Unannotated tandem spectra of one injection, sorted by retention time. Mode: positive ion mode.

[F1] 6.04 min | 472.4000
<peaks>
106.071 -- 70
111.075 -- 94
133.083 -- 84
139.111 -- 84
157.082 -- 82
162.120 -- 77
177.111 -- 75
188.061 -- 72
196.114 -- 72
197.069 -- 94
199.128 -- 99
213.115 -- 85
215.136 -- 73
218.136 -- 79
226.124 -- 75
236.148 -- 79
276.057 -- 90
282.168 -- 84
296.816 -- 85
349.311 -- 80
359.185 -- 73
411.223 -- 92
423.216 -- 72
429.165 -- 84
451.225 -- 79
453.789 -- 73
455.295 -- 106
472.398 -- 999
</peaks>

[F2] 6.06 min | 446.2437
<peaks>
107.968 -- 17
133.979 -- 19
161.098 -- 16
162.096 -- 16
169.014 -- 16
194.082 -- 20
222.090 -- 19
247.067 -- 22
268.116 -- 16
299.152 -- 17
300.116 -- 17
319.098 -- 19
335.122 -- 16
339.149 -- 22
349.884 -- 20
365.332 -- 24
369.139 -- 16
370.831 -- 17
377.936 -- 19
379.946 -- 17
381.927 -- 16
383.153 -- 46
393.251 -- 17
401.168 -- 30
430.324 -- 18
441.134 -- 17
444.361 -- 16
446.243 -- 999
</peaks>

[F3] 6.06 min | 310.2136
<peaks>
112.076 -- 71
150.016 -- 66
167.027 -- 62
203.068 -- 59
219.177 -- 60
235.129 -- 117
249.152 -- 62
255.131 -- 60
290.249 -- 74
291.188 -- 80
295.172 -- 62
308.189 -- 74
310.214 -- 999
</peaks>

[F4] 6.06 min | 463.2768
<peaks>
127.168 -- 60
133.087 -- 58
135.052 -- 49
151.110 -- 65
156.100 -- 61
165.119 -- 59
213.112 -- 48
219.131 -- 56
223.203 -- 49
232.122 -- 49
235.075 -- 60
243.160 -- 51
248.210 -- 68
254.143 -- 59
278.210 -- 72
341.172 -- 50
383.115 -- 48
389.228 -- 68
389.722 -- 69
415.212 -- 62
416.219 -- 57
427.196 -- 52
452.287 -- 65
460.398 -- 106
460.781 -- 49
461.225 -- 88
461.307 -- 50
463.275 -- 999
</peaks>

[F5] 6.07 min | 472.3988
<peaks>
89.057 -- 51
97.097 -- 53
128.999 -- 52
144.101 -- 52
145.104 -- 59
160.074 -- 53
162.125 -- 62
188.099 -- 53
210.116 -- 88
235.042 -- 61
247.111 -- 54
258.182 -- 62
292.106 -- 55
294.188 -- 54
310.205 -- 53
316.182 -- 53
333.067 -- 50
407.215 -- 58
409.152 -- 51
411.232 -- 50
428.250 -- 62
433.124 -- 79
435.147 -- 51
441.268 -- 55
449.233 -- 64
449.745 -- 72
470.353 -- 58
472.399 -- 999
</peaks>

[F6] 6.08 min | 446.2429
<peaks>
127.076 -- 8
206.094 -- 7
208.101 -- 11
227.193 -- 7
259.133 -- 9
289.712 -- 6
299.152 -- 10
334.165 -- 8
336.278 -- 7
337.229 -- 8
339.164 -- 8
361.236 -- 7
365.146 -- 25
366.146 -- 7
374.435 -- 7
380.812 -- 7
401.165 -- 10
411.224 -- 7
412.307 -- 7
427.250 -- 9
427.740 -- 8
438.817 -- 8
442.309 -- 7
443.289 -- 13
443.742 -- 7
444.288 -- 9
444.368 -- 9
446.244 -- 999
</peaks>

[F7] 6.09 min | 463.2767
<peaks>
105.071 -- 72
127.141 -- 74
133.085 -- 76
149.106 -- 76
165.106 -- 82
183.096 -- 72
186.101 -- 84
187.082 -- 82
188.104 -- 100
216.095 -- 82
223.126 -- 70
257.163 -- 108
273.125 -- 76
292.157 -- 105
335.133 -- 113
357.166 -- 77
375.151 -- 76
389.212 -- 86
389.719 -- 81
398.009 -- 72
421.290 -- 96
442.267 -- 72
452.776 -- 86
460.395 -- 134
460.777 -- 160
461.132 -- 81
461.395 -- 170
463.277 -- 999
</peaks>

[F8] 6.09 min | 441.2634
<peaks>
65.889 -- 70
103.057 -- 71
108.065 -- 63
119.084 -- 60
122.063 -- 66
146.096 -- 64
147.079 -- 80
221.056 -- 60
243.154 -- 81
276.123 -- 73
279.161 -- 63
285.149 -- 73
296.165 -- 64
324.170 -- 60
325.228 -- 63
333.270 -- 60
339.212 -- 62
343.167 -- 74
346.164 -- 88
356.211 -- 76
377.244 -- 62
378.214 -- 60
391.225 -- 77
395.215 -- 62
436.182 -- 64
439.254 -- 66
439.312 -- 104
441.262 -- 999
</peaks>

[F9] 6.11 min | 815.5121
<peaks>
156.076 -- 23
225.138 -- 22
261.191 -- 20
287.145 -- 21
337.232 -- 20
360.881 -- 20
373.108 -- 21
379.253 -- 18
424.224 -- 22
429.211 -- 19
462.163 -- 26
510.151 -- 20
574.280 -- 22
584.306 -- 22
621.818 -- 24
658.773 -- 25
691.304 -- 19
702.228 -- 19
729.402 -- 29
734.806 -- 19
735.361 -- 22
752.329 -- 21
803.254 -- 19
812.350 -- 30
812.503 -- 23
812.558 -- 33
813.493 -- 19
815.511 -- 999
</peaks>

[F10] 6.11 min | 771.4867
<peaks>
135.094 -- 28
158.966 -- 28
167.076 -- 18
233.111 -- 25
265.156 -- 21
293.196 -- 24
337.122 -- 20
347.150 -- 18
385.249 -- 21
404.148 -- 23
438.255 -- 25
457.115 -- 25
482.307 -- 21
484.149 -- 21
496.284 -- 19
500.176 -- 21
519.213 -- 18
593.468 -- 18
629.858 -- 20
630.328 -- 21
635.390 -- 21
641.454 -- 22
684.463 -- 22
685.401 -- 23
719.501 -- 21
752.346 -- 18
768.565 -- 37
771.487 -- 999
</peaks>

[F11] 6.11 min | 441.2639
<peaks>
111.046 -- 50
121.069 -- 55
138.015 -- 54
177.111 -- 59
194.960 -- 45
207.101 -- 45
239.087 -- 45
242.168 -- 45
255.112 -- 59
258.126 -- 48
277.113 -- 45
317.136 -- 58
323.132 -- 58
335.189 -- 91
353.193 -- 50
364.166 -- 45
367.188 -- 48
367.718 -- 58
378.726 -- 49
383.197 -- 46
397.196 -- 50
420.322 -- 58
421.139 -- 53
430.266 -- 70
438.301 -- 46
439.243 -- 57
439.356 -- 52
441.264 -- 999
</peaks>

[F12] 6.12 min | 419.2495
<peaks>
128.147 -- 63
135.115 -- 56
137.133 -- 70
149.023 -- 62
163.148 -- 58
177.090 -- 58
183.134 -- 57
199.125 -- 51
215.125 -- 67
226.999 -- 62
232.098 -- 51
235.164 -- 56
243.154 -- 50
247.130 -- 53
257.136 -- 51
276.229 -- 57
297.104 -- 60
331.149 -- 56
356.245 -- 52
376.178 -- 53
378.246 -- 53
379.086 -- 51
385.229 -- 57
403.356 -- 57
416.245 -- 63
416.750 -- 56
417.329 -- 72
419.250 -- 999
</peaks>

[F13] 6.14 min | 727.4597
<peaks>
102.948 -- 13
199.090 -- 15
208.099 -- 14
220.932 -- 14
230.104 -- 13
245.141 -- 14
246.086 -- 14
273.148 -- 13
341.095 -- 14
357.163 -- 14
365.192 -- 14
367.280 -- 14
375.207 -- 15
390.179 -- 14
391.056 -- 13
398.192 -- 15
412.153 -- 13
447.296 -- 15
449.209 -- 16
479.266 -- 14
496.111 -- 17
508.283 -- 14
565.306 -- 16
641.374 -- 26
661.950 -- 16
715.012 -- 14
723.497 -- 28
727.459 -- 999
</peaks>

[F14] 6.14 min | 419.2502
<peaks>
95.039 -- 51
102.068 -- 49
156.071 -- 51
163.062 -- 57
199.128 -- 66
229.199 -- 50
230.107 -- 61
231.116 -- 50
242.125 -- 48
247.122 -- 48
248.110 -- 53
274.116 -- 58
285.111 -- 53
300.176 -- 51
304.043 -- 50
311.157 -- 61
328.132 -- 55
332.149 -- 49
335.185 -- 70
337.236 -- 63
342.136 -- 54
351.677 -- 58
357.189 -- 68
400.715 -- 51
416.251 -- 117
416.743 -- 92
417.162 -- 63
419.250 -- 999
</peaks>

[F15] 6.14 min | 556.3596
<peaks>
105.072 -- 75
247.061 -- 69
276.224 -- 132
301.140 -- 865
302.147 -- 294
304.269 -- 66
309.142 -- 78
341.095 -- 67
342.177 -- 73
353.188 -- 78
382.236 -- 488
383.236 -- 179
396.689 -- 70
409.229 -- 75
442.264 -- 77
445.249 -- 72
468.308 -- 287
469.314 -- 171
487.140 -- 69
520.359 -- 100
528.670 -- 80
538.277 -- 67
538.358 -- 69
553.248 -- 105
553.364 -- 69
554.251 -- 166
554.425 -- 75
556.361 -- 999
</peaks>

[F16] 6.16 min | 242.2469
<peaks>
60.911 -- 85
101.003 -- 54
103.072 -- 59
117.056 -- 65
130.162 -- 75
141.952 -- 50
143.033 -- 70
143.088 -- 67
149.133 -- 52
157.889 -- 59
163.937 -- 63
166.080 -- 59
180.994 -- 59
183.175 -- 70
183.199 -- 69
188.118 -- 66
201.185 -- 321
216.180 -- 76
223.210 -- 50
226.915 -- 57
240.101 -- 65
240.184 -- 86
242.247 -- 999
</peaks>

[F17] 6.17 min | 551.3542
<peaks>
111.035 -- 63
188.062 -- 51
199.092 -- 54
202.142 -- 55
238.146 -- 55
239.096 -- 88
277.189 -- 56
301.140 -- 262
302.144 -- 102
335.178 -- 56
353.203 -- 53
359.199 -- 71
382.233 -- 88
395.240 -- 54
421.194 -- 51
452.220 -- 67
454.939 -- 67
458.150 -- 56
465.194 -- 76
465.221 -- 89
479.242 -- 51
481.256 -- 54
492.209 -- 79
524.201 -- 54
525.248 -- 97
549.346 -- 74
549.385 -- 90
551.354 -- 999
</peaks>

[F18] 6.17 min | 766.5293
<peaks>
147.074 -- 169
166.105 -- 165
177.112 -- 306
177.138 -- 176
207.138 -- 176
217.126 -- 169
221.047 -- 204
239.094 -- 229
248.204 -- 271
257.103 -- 190
261.223 -- 193
281.140 -- 162
289.253 -- 176
353.187 -- 169
366.136 -- 176
413.257 -- 208
452.224 -- 197
473.908 -- 172
491.153 -- 172
525.116 -- 215
527.792 -- 190
551.302 -- 162
617.176 -- 190
669.408 -- 197
745.434 -- 162
749.509 -- 253
749.679 -- 190
766.531 -- 999
</peaks>

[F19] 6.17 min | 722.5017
<peaks>
54.009 -- 170
133.087 -- 127
165.089 -- 141
210.122 -- 139
239.099 -- 164
239.185 -- 133
245.141 -- 133
247.207 -- 232
253.056 -- 127
291.053 -- 125
301.145 -- 153
313.274 -- 139
391.200 -- 139
407.242 -- 141
411.212 -- 136
565.657 -- 127
568.657 -- 156
589.267 -- 130
626.477 -- 130
655.381 -- 133
706.491 -- 351
707.486 -- 144
714.693 -- 141
718.481 -- 159
719.369 -- 136
719.487 -- 167
720.376 -- 130
722.507 -- 999
</peaks>

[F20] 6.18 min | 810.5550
<peaks>
131.069 -- 602
133.080 -- 500
175.094 -- 512
223.100 -- 500
247.271 -- 551
268.964 -- 538
280.063 -- 577
295.207 -- 538
354.269 -- 538
367.230 -- 653
389.091 -- 538
396.205 -- 512
397.148 -- 512
427.148 -- 563
430.263 -- 692
437.031 -- 538
475.105 -- 563
477.085 -- 512
497.167 -- 525
497.225 -- 615
522.892 -- 628
560.702 -- 538
590.824 -- 615
657.349 -- 538
665.374 -- 666
681.410 -- 525
683.358 -- 538
810.555 -- 999
</peaks>

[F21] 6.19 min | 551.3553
<peaks>
199.094 -- 68
200.033 -- 38
224.934 -- 39
228.134 -- 37
232.082 -- 35
235.127 -- 34
243.126 -- 35
249.086 -- 36
276.209 -- 36
309.194 -- 35
313.129 -- 35
372.214 -- 41
392.182 -- 36
395.172 -- 38
418.875 -- 37
425.217 -- 53
451.215 -- 35
453.221 -- 89
466.234 -- 35
468.324 -- 37
479.206 -- 36
479.253 -- 36
481.266 -- 50
522.178 -- 52
525.246 -- 46
526.258 -- 42
537.243 -- 39
551.354 -- 999
</peaks>

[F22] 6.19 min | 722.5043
<peaks>
107.974 -- 81
149.098 -- 117
163.108 -- 89
175.096 -- 92
219.208 -- 81
248.206 -- 87
253.110 -- 104
273.234 -- 91
284.064 -- 85
291.231 -- 148
353.172 -- 98
354.187 -- 83
360.352 -- 89
363.265 -- 83
372.719 -- 105
377.201 -- 85
381.244 -- 87
385.186 -- 87
386.207 -- 85
405.315 -- 83
485.148 -- 91
579.328 -- 83
641.337 -- 139
661.391 -- 105
672.220 -- 85
705.481 -- 100
719.482 -- 92
722.502 -- 999
</peaks>

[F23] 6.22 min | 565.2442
<peaks>
133.096 -- 121
153.020 -- 104
157.097 -- 91
191.105 -- 97
223.986 -- 93
228.227 -- 89
250.130 -- 91
286.171 -- 89
315.173 -- 108
326.123 -- 97
335.190 -- 121
339.172 -- 100
464.214 -- 115
467.186 -- 91
480.220 -- 87
493.218 -- 123
496.280 -- 91
507.217 -- 104
509.261 -- 95
521.219 -- 314
522.221 -- 267
523.230 -- 150
536.236 -- 172
546.779 -- 89
547.230 -- 138
550.228 -- 231
551.213 -- 218
565.242 -- 999
</peaks>

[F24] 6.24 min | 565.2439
<peaks>
184.081 -- 73
226.951 -- 71
234.048 -- 77
253.025 -- 71
259.133 -- 82
265.071 -- 103
328.016 -- 84
385.241 -- 92
391.257 -- 74
395.231 -- 77
463.217 -- 149
477.222 -- 74
493.221 -- 174
493.258 -- 109
495.229 -- 120
519.251 -- 139
520.251 -- 168
521.216 -- 217
522.230 -- 90
527.184 -- 73
536.239 -- 221
537.245 -- 101
548.231 -- 76
550.214 -- 294
551.221 -- 158
552.221 -- 114
563.321 -- 74
565.244 -- 999
</peaks>

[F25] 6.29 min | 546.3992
<peaks>
121.067 -- 168
121.113 -- 128
128.952 -- 134
133.090 -- 157
147.113 -- 265
163.120 -- 165
165.091 -- 128
186.087 -- 151
229.151 -- 131
250.190 -- 142
253.151 -- 140
271.158 -- 131
285.148 -- 134
291.241 -- 145
297.162 -- 142
315.171 -- 128
345.927 -- 134
375.194 -- 140
386.699 -- 128
403.234 -- 242
451.164 -- 134
463.250 -- 128
467.350 -- 145
518.292 -- 168
522.801 -- 185
529.371 -- 999
530.375 -- 302
546.392 -- 524
</peaks>

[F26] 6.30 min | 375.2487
<peaks>
105.942 -- 81
131.110 -- 79
133.071 -- 115
161.136 -- 87
173.006 -- 76
194.055 -- 94
207.195 -- 83
213.793 -- 76
249.142 -- 79
264.941 -- 81
272.116 -- 94
275.122 -- 76
277.212 -- 78
285.057 -- 78
308.155 -- 76
333.703 -- 83
336.192 -- 115
337.210 -- 87
341.029 -- 102
352.693 -- 100
356.286 -- 79
363.179 -- 76
369.988 -- 74
371.213 -- 115
372.291 -- 83
373.285 -- 81
373.352 -- 78
375.248 -- 999
</peaks>

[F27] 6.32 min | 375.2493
<peaks>
71.006 -- 71
105.073 -- 90
107.080 -- 71
142.078 -- 72
151.145 -- 74
169.084 -- 71
175.146 -- 67
177.125 -- 83
186.030 -- 69
187.104 -- 85
188.121 -- 90
211.078 -- 88
229.088 -- 81
255.074 -- 71
261.197 -- 83
282.185 -- 72
321.214 -- 81
333.158 -- 71
337.217 -- 78
339.175 -- 95
340.169 -- 69
347.847 -- 81
353.186 -- 72
371.222 -- 81
372.278 -- 78
372.335 -- 76
372.719 -- 81
375.253 -- 999
</peaks>

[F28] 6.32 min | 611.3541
<peaks>
121.102 -- 87
175.049 -- 96
177.087 -- 87
187.066 -- 100
256.060 -- 100
263.237 -- 94
277.100 -- 133
277.222 -- 81
301.221 -- 91
319.226 -- 226
337.184 -- 81
340.081 -- 115
353.187 -- 85
353.235 -- 87
359.221 -- 83
451.317 -- 109
453.255 -- 85
471.317 -- 85
508.134 -- 98
511.154 -- 94
551.391 -- 83
556.267 -- 104
568.140 -- 122
569.678 -- 89
580.344 -- 118
609.168 -- 141
609.353 -- 226
611.358 -- 999
</peaks>

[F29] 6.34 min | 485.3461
<peaks>
105.967 -- 359
109.104 -- 352
127.148 -- 338
133.089 -- 323
148.037 -- 345
162.110 -- 388
165.089 -- 496
177.106 -- 352
183.002 -- 374
184.132 -- 331
198.101 -- 331
255.017 -- 352
260.718 -- 323
263.166 -- 395
291.235 -- 554
315.207 -- 338
321.153 -- 338
335.208 -- 402
345.209 -- 345
359.203 -- 999
360.203 -- 683
383.228 -- 374
452.332 -- 331
454.829 -- 352
482.271 -- 597
482.340 -- 402
483.258 -- 460
485.340 -- 704
</peaks>

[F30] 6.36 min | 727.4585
<peaks>
131.083 -- 32
155.085 -- 30
189.129 -- 30
226.948 -- 34
234.118 -- 54
242.158 -- 32
269.964 -- 38
307.125 -- 29
312.158 -- 30
350.193 -- 29
352.297 -- 33
375.244 -- 30
391.217 -- 32
392.391 -- 29
398.121 -- 34
402.237 -- 29
407.387 -- 36
504.257 -- 30
509.364 -- 33
578.360 -- 30
606.018 -- 32
612.366 -- 87
613.359 -- 38
647.264 -- 36
694.418 -- 32
717.227 -- 35
725.440 -- 405
727.457 -- 999
</peaks>

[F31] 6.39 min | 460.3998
<peaks>
105.071 -- 6
127.034 -- 6
131.071 -- 7
144.102 -- 28
156.078 -- 8
162.109 -- 10
199.096 -- 10
236.149 -- 12
243.119 -- 7
313.280 -- 6
315.181 -- 24
337.161 -- 20
377.194 -- 11
424.761 -- 6
441.316 -- 9
460.400 -- 999
</peaks>

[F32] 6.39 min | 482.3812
<peaks>
93.072 -- 77
121.059 -- 62
136.990 -- 60
165.089 -- 107
165.127 -- 60
186.044 -- 55
193.124 -- 68
209.113 -- 109
213.127 -- 73
253.142 -- 57
259.017 -- 55
282.105 -- 54
291.231 -- 88
298.100 -- 67
318.207 -- 62
335.259 -- 106
359.201 -- 315
371.790 -- 54
379.311 -- 138
395.313 -- 355
396.314 -- 159
408.347 -- 103
415.294 -- 70
462.248 -- 58
465.767 -- 59
479.271 -- 91
480.284 -- 90
482.381 -- 999
</peaks>

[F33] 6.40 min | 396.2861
<peaks>
91.052 -- 93
119.087 -- 91
148.075 -- 93
165.100 -- 97
171.118 -- 106
182.061 -- 129
194.008 -- 87
207.102 -- 151
211.121 -- 97
227.131 -- 102
229.078 -- 84
263.172 -- 86
271.154 -- 964
272.154 -- 144
273.161 -- 82
285.252 -- 95
301.145 -- 86
319.227 -- 259
320.231 -- 84
336.187 -- 86
337.239 -- 117
346.141 -- 95
376.100 -- 100
378.282 -- 106
393.206 -- 128
394.271 -- 775
394.732 -- 89
396.285 -- 999
</peaks>

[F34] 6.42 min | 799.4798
<peaks>
183.059 -- 50
265.149 -- 64
287.033 -- 56
301.055 -- 58
326.223 -- 47
336.187 -- 56
363.247 -- 59
375.251 -- 72
379.342 -- 46
394.263 -- 44
419.233 -- 46
429.210 -- 56
441.192 -- 48
501.334 -- 82
505.226 -- 53
525.220 -- 46
527.288 -- 47
533.333 -- 48
533.729 -- 47
547.304 -- 49
559.232 -- 45
606.164 -- 47
681.934 -- 60
728.449 -- 69
736.819 -- 53
795.426 -- 49
797.502 -- 73
799.479 -- 999
</peaks>

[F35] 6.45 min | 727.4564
<peaks>
120.118 -- 48
162.047 -- 52
287.155 -- 59
308.166 -- 63
330.815 -- 52
341.194 -- 51
370.912 -- 55
375.098 -- 51
375.248 -- 162
376.252 -- 90
385.183 -- 72
402.261 -- 55
413.285 -- 53
419.190 -- 68
420.185 -- 66
420.298 -- 50
421.234 -- 78
441.812 -- 56
481.177 -- 56
537.312 -- 57
563.453 -- 50
583.263 -- 52
612.360 -- 117
648.085 -- 56
722.123 -- 53
724.120 -- 58
725.446 -- 121
727.460 -- 999
</peaks>

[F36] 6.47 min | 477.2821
<peaks>
137.046 -- 54
156.145 -- 56
166.077 -- 74
171.067 -- 51
181.136 -- 54
211.092 -- 67
213.040 -- 56
229.066 -- 50
234.048 -- 50
258.157 -- 54
289.073 -- 50
293.138 -- 65
300.144 -- 70
307.216 -- 64
311.174 -- 52
323.150 -- 52
351.139 -- 54
373.234 -- 61
374.824 -- 55
387.263 -- 61
391.167 -- 64
391.221 -- 121
419.284 -- 49
433.675 -- 65
439.197 -- 51
449.268 -- 49
475.343 -- 59
477.283 -- 999
</peaks>

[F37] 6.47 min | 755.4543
<peaks>
95.086 -- 57
127.074 -- 41
157.067 -- 41
180.978 -- 53
255.996 -- 53
257.112 -- 42
257.141 -- 48
259.938 -- 40
301.280 -- 43
307.122 -- 51
309.232 -- 49
312.214 -- 43
328.081 -- 47
333.241 -- 49
376.260 -- 40
394.302 -- 56
431.010 -- 62
438.834 -- 43
449.228 -- 41
511.225 -- 49
512.450 -- 41
550.111 -- 44
574.433 -- 44
675.986 -- 44
676.364 -- 64
696.837 -- 45
751.503 -- 52
755.453 -- 999
</peaks>

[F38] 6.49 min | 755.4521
<peaks>
227.133 -- 36
242.927 -- 42
331.218 -- 60
348.237 -- 36
350.893 -- 37
369.234 -- 44
375.258 -- 40
376.257 -- 39
412.290 -- 44
419.184 -- 36
427.250 -- 38
438.896 -- 49
453.204 -- 46
465.145 -- 37
468.270 -- 39
552.831 -- 39
553.907 -- 42
575.426 -- 45
592.522 -- 41
598.963 -- 41
657.894 -- 41
677.337 -- 42
690.451 -- 39
693.410 -- 37
710.982 -- 38
751.508 -- 60
752.396 -- 43
755.452 -- 999
</peaks>

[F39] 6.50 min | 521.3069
<peaks>
132.069 -- 99
132.983 -- 78
146.105 -- 83
150.019 -- 103
151.005 -- 81
151.108 -- 85
185.065 -- 96
210.070 -- 81
215.049 -- 85
235.093 -- 105
261.059 -- 79
269.104 -- 94
279.195 -- 117
285.239 -- 78
288.928 -- 81
326.651 -- 88
377.216 -- 85
431.167 -- 85
437.005 -- 88
438.738 -- 83
453.172 -- 110
470.707 -- 90
477.158 -- 81
480.474 -- 105
485.366 -- 110
495.331 -- 81
505.070 -- 85
521.311 -- 999
</peaks>

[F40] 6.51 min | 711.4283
<peaks>
98.098 -- 31
184.086 -- 31
214.116 -- 38
255.074 -- 37
279.190 -- 31
319.235 -- 35
325.336 -- 33
347.268 -- 42
365.180 -- 31
376.249 -- 36
381.298 -- 34
389.228 -- 32
393.235 -- 39
399.209 -- 35
427.242 -- 40
447.296 -- 33
494.224 -- 35
547.337 -- 37
559.232 -- 37
577.846 -- 38
588.856 -- 47
621.445 -- 34
629.433 -- 34
643.335 -- 38
645.341 -- 45
673.148 -- 36
709.435 -- 63
711.428 -- 999
</peaks>

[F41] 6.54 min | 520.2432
<peaks>
123.110 -- 8
140.960 -- 9
150.102 -- 8
173.074 -- 8
197.234 -- 8
266.200 -- 10
285.182 -- 8
305.217 -- 8
323.186 -- 8
323.214 -- 8
367.207 -- 9
372.151 -- 8
378.300 -- 8
392.174 -- 11
408.653 -- 8
438.195 -- 12
453.156 -- 9
456.210 -- 12
460.231 -- 8
476.737 -- 9
480.774 -- 11
483.143 -- 8
489.475 -- 17
498.508 -- 10
507.497 -- 14
517.362 -- 21
518.401 -- 15
520.243 -- 999
</peaks>

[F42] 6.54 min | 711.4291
<peaks>
104.058 -- 34
197.077 -- 40
225.128 -- 40
249.130 -- 30
285.135 -- 40
326.856 -- 34
331.229 -- 37
333.027 -- 32
355.250 -- 36
360.295 -- 33
361.172 -- 34
371.161 -- 31
375.264 -- 33
385.198 -- 35
389.197 -- 32
411.309 -- 31
469.154 -- 34
559.308 -- 37
594.156 -- 33
648.130 -- 39
651.433 -- 39
655.854 -- 32
680.459 -- 33
686.401 -- 31
708.433 -- 40
708.488 -- 36
709.111 -- 34
711.425 -- 999
</peaks>

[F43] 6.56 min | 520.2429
<peaks>
164.073 -- 16
165.124 -- 16
189.042 -- 24
204.107 -- 15
226.948 -- 16
232.123 -- 15
265.156 -- 14
265.211 -- 13
325.272 -- 15
363.183 -- 16
379.162 -- 17
425.225 -- 13
438.209 -- 13
439.297 -- 15
449.257 -- 16
451.160 -- 14
453.497 -- 15
455.168 -- 15
456.173 -- 13
472.173 -- 15
479.283 -- 15
498.495 -- 16
500.287 -- 15
517.376 -- 33
518.310 -- 25
518.382 -- 37
518.585 -- 15
520.245 -- 999
</peaks>

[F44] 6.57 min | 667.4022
<peaks>
119.048 -- 68
155.073 -- 105
170.983 -- 62
176.839 -- 65
189.050 -- 67
273.096 -- 77
280.189 -- 68
283.168 -- 63
290.992 -- 60
291.182 -- 60
292.117 -- 73
313.136 -- 60
316.183 -- 60
346.342 -- 62
361.214 -- 94
365.131 -- 60
380.281 -- 67
387.142 -- 63
391.233 -- 70
420.792 -- 62
442.172 -- 94
453.200 -- 93
460.150 -- 62
609.256 -- 65
641.868 -- 74
663.456 -- 99
665.636 -- 67
667.402 -- 999
</peaks>

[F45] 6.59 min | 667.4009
<peaks>
154.061 -- 31
180.104 -- 33
241.153 -- 31
243.120 -- 35
255.946 -- 43
269.085 -- 31
269.144 -- 38
297.221 -- 31
321.246 -- 37
323.655 -- 35
324.888 -- 33
350.097 -- 33
363.263 -- 33
371.180 -- 36
385.167 -- 37
429.182 -- 34
472.441 -- 38
479.100 -- 39
506.180 -- 38
515.103 -- 36
523.243 -- 32
542.339 -- 39
617.369 -- 34
618.685 -- 39
641.898 -- 32
651.890 -- 39
665.174 -- 32
667.402 -- 999
</peaks>

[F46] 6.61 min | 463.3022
<peaks>
97.031 -- 77
111.052 -- 71
166.095 -- 77
177.109 -- 64
186.087 -- 76
212.985 -- 74
242.112 -- 77
301.211 -- 66
323.139 -- 69
331.667 -- 66
337.162 -- 72
337.279 -- 82
355.228 -- 94
379.154 -- 95
380.164 -- 77
381.112 -- 84
415.171 -- 112
416.207 -- 72
418.191 -- 71
425.689 -- 69
433.182 -- 67
438.063 -- 72
444.225 -- 74
460.227 -- 72
460.278 -- 66
460.404 -- 176
461.402 -- 114
463.301 -- 999
</peaks>

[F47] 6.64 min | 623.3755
<peaks>
109.063 -- 34
153.062 -- 34
174.029 -- 34
174.936 -- 35
183.110 -- 38
216.063 -- 40
220.935 -- 37
223.061 -- 35
260.080 -- 50
282.892 -- 33
323.008 -- 34
365.177 -- 41
366.190 -- 46
396.233 -- 35
405.406 -- 36
416.285 -- 44
424.417 -- 38
442.160 -- 50
442.357 -- 34
442.419 -- 34
459.435 -- 65
460.443 -- 48
467.050 -- 35
543.615 -- 41
545.208 -- 36
602.399 -- 40
621.371 -- 50
623.379 -- 999
</peaks>

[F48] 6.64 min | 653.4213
<peaks>
105.072 -- 85
133.098 -- 81
185.082 -- 113
200.110 -- 89
217.109 -- 79
234.116 -- 75
244.136 -- 75
259.114 -- 89
261.156 -- 73
273.132 -- 79
281.037 -- 81
284.118 -- 107
331.214 -- 81
369.151 -- 91
372.889 -- 87
383.155 -- 83
385.237 -- 89
397.205 -- 87
398.193 -- 89
401.177 -- 109
437.144 -- 85
465.262 -- 99
481.198 -- 75
510.745 -- 85
539.863 -- 83
651.370 -- 129
651.419 -- 89
653.424 -- 999
</peaks>

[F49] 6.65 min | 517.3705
<peaks>
134.090 -- 79
176.030 -- 70
177.061 -- 63
203.105 -- 65
212.121 -- 65
224.118 -- 70
227.125 -- 67
243.089 -- 65
245.151 -- 67
252.181 -- 62
253.168 -- 77
270.095 -- 62
271.320 -- 67
278.045 -- 62
292.128 -- 67
373.320 -- 66
390.710 -- 72
401.731 -- 80
405.474 -- 122
407.171 -- 67
413.792 -- 69
429.187 -- 76
435.215 -- 79
464.794 -- 72
476.230 -- 76
485.776 -- 72
515.259 -- 67
517.372 -- 999
</peaks>

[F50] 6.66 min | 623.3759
<peaks>
154.133 -- 15
204.099 -- 14
232.893 -- 16
256.166 -- 26
276.200 -- 15
288.790 -- 20
319.202 -- 15
323.253 -- 15
356.186 -- 16
357.208 -- 15
360.723 -- 16
367.180 -- 15
372.221 -- 17
376.870 -- 19
407.106 -- 21
418.212 -- 16
424.454 -- 16
459.446 -- 23
518.185 -- 14
547.869 -- 19
559.427 -- 17
590.621 -- 14
601.364 -- 21
619.453 -- 25
620.326 -- 17
620.439 -- 21
621.372 -- 31
623.378 -- 999
</peaks>

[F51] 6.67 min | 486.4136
<peaks>
130.067 -- 48
135.092 -- 52
144.097 -- 41
145.095 -- 41
149.080 -- 46
149.997 -- 47
160.102 -- 48
170.921 -- 44
174.973 -- 43
222.907 -- 47
236.146 -- 91
245.201 -- 57
251.145 -- 46
323.090 -- 42
325.326 -- 39
359.099 -- 49
359.202 -- 62
385.332 -- 51
388.177 -- 39
406.179 -- 42
417.659 -- 53
420.421 -- 44
421.246 -- 46
459.250 -- 45
479.244 -- 59
483.397 -- 40
484.316 -- 40
486.415 -- 999
</peaks>

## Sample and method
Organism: Cyanobacteria
MS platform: maXis
Preparation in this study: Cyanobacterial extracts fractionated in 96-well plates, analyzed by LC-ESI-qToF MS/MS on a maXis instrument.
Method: LC-ESI-qToF MS/MS, maXis
Data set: Cyanobacteria
